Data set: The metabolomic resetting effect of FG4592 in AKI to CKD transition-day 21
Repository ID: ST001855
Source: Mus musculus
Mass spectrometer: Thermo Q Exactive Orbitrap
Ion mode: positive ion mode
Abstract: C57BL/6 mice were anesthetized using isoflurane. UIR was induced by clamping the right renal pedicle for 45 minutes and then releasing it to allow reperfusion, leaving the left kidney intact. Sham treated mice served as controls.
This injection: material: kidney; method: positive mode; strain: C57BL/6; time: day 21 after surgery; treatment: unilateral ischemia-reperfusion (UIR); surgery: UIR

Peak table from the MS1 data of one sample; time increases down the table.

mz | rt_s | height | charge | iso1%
127.0 | 335 | 1.5e6 | - | -
199.2 | 335 | 8.4e5 | - | -
326.1 | 335 | 8.1e5 | - | -
114.1 | 335 | 6.4e5 | - | -
208.1 | 335 | 4.6e5 | - | -
276.1 | 335 | 4.1e5 | - | -
269.1 | 335 | 3.9e5 | - | -
221.1 | 335 | 3.4e5 | - | -
264.1 | 335 | 2.8e5 | - | -
245.2 | 335 | 2.8e5 | - | -
112.1 | 335 | 2.8e5 | - | -
148.0 | 335 | 2.6e5 | - | -
122.5 | 335 | 2.0e5 | - | -
247.1 | 337 | 2.7e6 | 1 | 11
123.1 | 337 | 1.7e6 | - | -
217.2 | 337 | 1.1e6 | 1 | 11
127.1 | 337 | 8.0e5 | - | -
158.1 | 337 | 4.9e5 | - | -
263.1 | 337 | 3.8e5 | - | -
164.1 | 337 | 3.6e5 | 1 | 20
210.1 | 337 | 2.3e5 | - | -
142.1 | 337 | 2.2e5 | - | -
194.1 | 338 | 1.8e6 | - | -
210.1 | 338 | 1.5e6 | - | -
272.2 | 338 | 3.2e5 | - | -
140.1 | 338 | 3.0e5 | - | -
279.1 | 340 | 1.4e6 | - | -
151.1 | 340 | 5.5e5 | - | -
212.1 | 340 | 2.0e5 | - | -
279.1 | 341 | 2.3e6 | - | -
127.0 | 341 | 2.1e6 | - | -
102.1 | 341 | 1.9e6 | - | -
144.1 | 341 | 1.2e6 | 1 | 7
166.1 | 341 | 1.0e6 | - | -
301.1 | 341 | 8.5e5 | - | -
223.1 | 341 | 5.8e5 | - | -
138.1 | 341 | 5.3e5 | - | -
102.0 | 341 | 5.2e5 | - | -
129.1 | 341 | 4.5e5 | 1 | 17
133.1 | 341 | 4.1e5 | - | -
90.5 | 341 | 4.1e5 | - | -
117.1 | 341 | 2.2e5 | - | -
250.1 | 343 | 2.4e6 | - | -
155.0 | 343 | 1.9e6 | - | -
153.0 | 343 | 1.1e6 | - | -
209.1 | 343 | 8.6e5 | - | -
166.0 | 343 | 4.6e5 | - | -
192.1 | 343 | 3.8e5 | - | -
363.2 | 343 | 3.7e5 | - | -
211.1 | 343 | 2.6e5 | - | -
103.1 | 344 | 2.7e6 | - | -
145.0 | 344 | 1.4e6 | - | -
277.1 | 344 | 6.0e5 | - | -
114.1 | 344 | 5.8e5 | - | -
278.1 | 344 | 5.3e5 | - | -
129.1 | 344 | 4.0e5 | - | -
125.1 | 344 | 2.7e5 | - | -
179.1 | 344 | 2.7e5 | - | -
127.0 | 346 | 2.0e6 | - | -
224.1 | 346 | 1.1e6 | - | -
222.1 | 346 | 7.5e5 | - | -
91.1 | 346 | 7.4e5 | - | -
111.1 | 346 | 6.9e5 | - | -
237.2 | 346 | 5.3e5 | - | -
137.1 | 346 | 3.8e5 | - | -
444.2 | 347 | 3.5e6 | 1 | 19
167.1 | 347 | 3.3e6 | 1 | 9
144.1 | 347 | 2.2e6 | 1 | 4
207.1 | 347 | 2.1e6 | 1 | 21
83.1 | 347 | 2.0e6 | 1 | 7
107.0 | 347 | 1.9e6 | 1 | 5
127.0 | 347 | 1.8e6 | - | -
190.1 | 347 | 1.6e6 | 1 | 7
304.2 | 347 | 1.1e6 | - | -
128.1 | 347 | 1.0e6 | - | -
93.1 | 347 | 9.6e5 | - | -
121.1 | 347 | 9.5e5 | - | -
350.1 | 347 | 8.8e5 | - | -
148.1 | 347 | 7.9e5 | - | -
156.0 | 347 | 6.8e5 | - | -
208.1 | 347 | 6.8e5 | - | -
303.1 | 347 | 6.8e5 | - | -
119.1 | 347 | 5.6e5 | - | -
154.1 | 347 | 5.5e5 | - | -
199.2 | 347 | 5.5e5 | - | -
119.1 | 347 | 5.1e5 | - | -
259.1 | 347 | 4.8e5 | - | -
266.0 | 347 | 4.8e5 | - | -
88.1 | 347 | 4.0e5 | - | -
161.1 | 347 | 2.6e5 | - | -
188.1 | 347 | 2.4e5 | - | -
292.1 | 347 | 2.2e5 | - | -
103.1 | 349 | 2.9e6 | - | -
286.2 | 349 | 1.7e6 | - | -
102.1 | 349 | 1.7e6 | 1 | 8
172.1 | 349 | 1.4e6 | 1 | 6
220.1 | 349 | 8.7e5 | - | -
183.0 | 349 | 6.9e5 | - | -
286.1 | 349 | 5.3e5 | - | -
99.1 | 349 | 3.5e5 | - | -
190.1 | 349 | 3.5e5 | - | -
185.1 | 349 | 3.0e5 | - | -
160.0 | 349 | 3.0e5 | - | -
148.1 | 349 | 2.6e5 | - | -
228.0 | 349 | 2.6e5 | - | -
409.1 | 349 | 2.5e5 | - | -
267.1 | 350 | 2.1e6 | - | -
155.0 | 350 | 1.9e6 | - | -
240.1 | 350 | 1.6e6 | 1 | 15
159.0 | 350 | 1.4e6 | - | -
118.1 | 350 | 1.1e6 | - | -
126.1 | 350 | 7.6e5 | - | -
124.1 | 350 | 7.1e5 | - | -
153.1 | 350 | 6.9e5 | - | -
114.1 | 350 | 6.0e5 | - | -
114.1 | 350 | 5.9e5 | - | -
156.0 | 350 | 4.3e5 | - | -
154.1 | 350 | 4.2e5 | - | -
110.5 | 350 | 2.4e5 | - | -
211.1 | 350 | 2.0e5 | - | -
137.0 | 352 | 3.7e6 | 1 | 14
167.1 | 352 | 3.7e6 | 1 | 8
172.1 | 352 | 8.5e5 | 1 | 9
146.1 | 352 | 6.9e5 | - | -
325.2 | 352 | 6.7e5 | - | -
223.1 | 352 | 6.0e5 | - | -
129.1 | 352 | 4.0e5 | - | -
285.1 | 352 | 3.8e5 | - | -
261.1 | 352 | 3.6e5 | - | -
149.1 | 352 | 3.0e5 | - | -
100.1 | 352 | 2.6e5 | - | -
382.1 | 352 | 2.4e5 | - | -
291.2 | 352 | 2.4e5 | - | -
192.1 | 352 | 2.3e5 | - | -
205.1 | 353 | 2.1e6 | - | -
144.1 | 353 | 6.9e5 | - | -
152.1 | 353 | 2.9e5 | - | -
311.1 | 355 | 1.9e6 | - | -
146.1 | 355 | 1.8e6 | - | -
128.1 | 355 | 1.1e6 | - | -
151.1 | 355 | 5.1e5 | - | -
125.1 | 355 | 3.1e5 | - | -
98.1 | 355 | 2.7e5 | - | -
268.1 | 355 | 2.3e5 | - | -
205.1 | 356 | 2.4e6 | 1 | 24
145.0 | 356 | 1.2e6 | - | -
224.1 | 356 | 8.5e5 | - | -
129.1 | 356 | 4.7e5 | - | -
120.1 | 356 | 3.8e5 | - | -
251.1 | 356 | 2.6e5 | - | -
120.1 | 356 | 2.4e5 | - | -
125.1 | 356 | 2.1e5 | - | -
478.8 | 356 | 2.1e5 | - | -
199.1 | 356 | 2.1e5 | - | -
297.1 | 358 | 2.4e6 | 1 | 16
194.1 | 358 | 1.1e6 | - | -
144.1 | 358 | 9.5e5 | - | -
230.1 | 358 | 6.0e5 | - | -
156.0 | 358 | 5.2e5 | 1 | 18
167.1 | 358 | 5.0e5 | - | -
222.1 | 358 | 3.6e5 | - | -
158.1 | 358 | 3.6e5 | - | -
179.1 | 358 | 2.2e5 | - | -
298.1 | 359 | 3.8e6 | 1 | 16
258.1 | 359 | 1.2e6 | 1 | 13
252.1 | 359 | 8.7e5 | 1 | 8
153.1 | 359 | 3.6e5 | - | -
110.1 | 359 | 2.5e5 | - | -
219.1 | 359 | 2.5e5 | - | -
181.1 | 359 | 2.2e5 | - | -
163.0 | 359 | 2.0e5 | - | -
240.2 | 361 | 2.3e6 | - | -
195.1 | 361 | 2.1e6 | 1 | 10
312.1 | 361 | 2.1e6 | - | -
217.1 | 361 | 9.0e5 | - | -
220.1 | 361 | 8.4e5 | - | -
227.1 | 361 | 7.2e5 | - | -
180.1 | 361 | 6.8e5 | - | -
252.1 | 361 | 6.0e5 | 1 | 11
90.5 | 361 | 4.6e5 | - | -
226.1 | 361 | 3.9e5 | - | -
273.2 | 361 | 3.4e5 | - | -
99.5 | 361 | 3.3e5 | - | -
187.1 | 361 | 3.1e5 | - | -
112.1 | 361 | 2.3e5 | - | -
169.1 | 361 | 2.2e5 | - | -
221.1 | 362 | 2.2e6 | - | -
382.1 | 362 | 2.1e6 | 1 | 15
250.0 | 362 | 1.7e6 | - | -
190.0 | 362 | 1.1e6 | - | -
128.1 | 362 | 9.4e5 | - | -
126.1 | 362 | 7.6e5 | - | -
111.1 | 362 | 5.7e5 | - | -
152.1 | 362 | 2.7e5 | - | -
174.1 | 362 | 2.3e5 | - | -
122.1 | 362 | 2.1e5 | - | -
141.1 | 362 | 2.0e5 | - | -
202.1 | 364 | 1.7e6 | 1 | 9
184.1 | 364 | 6.9e5 | - | -
188.1 | 364 | 5.5e5 | - | -
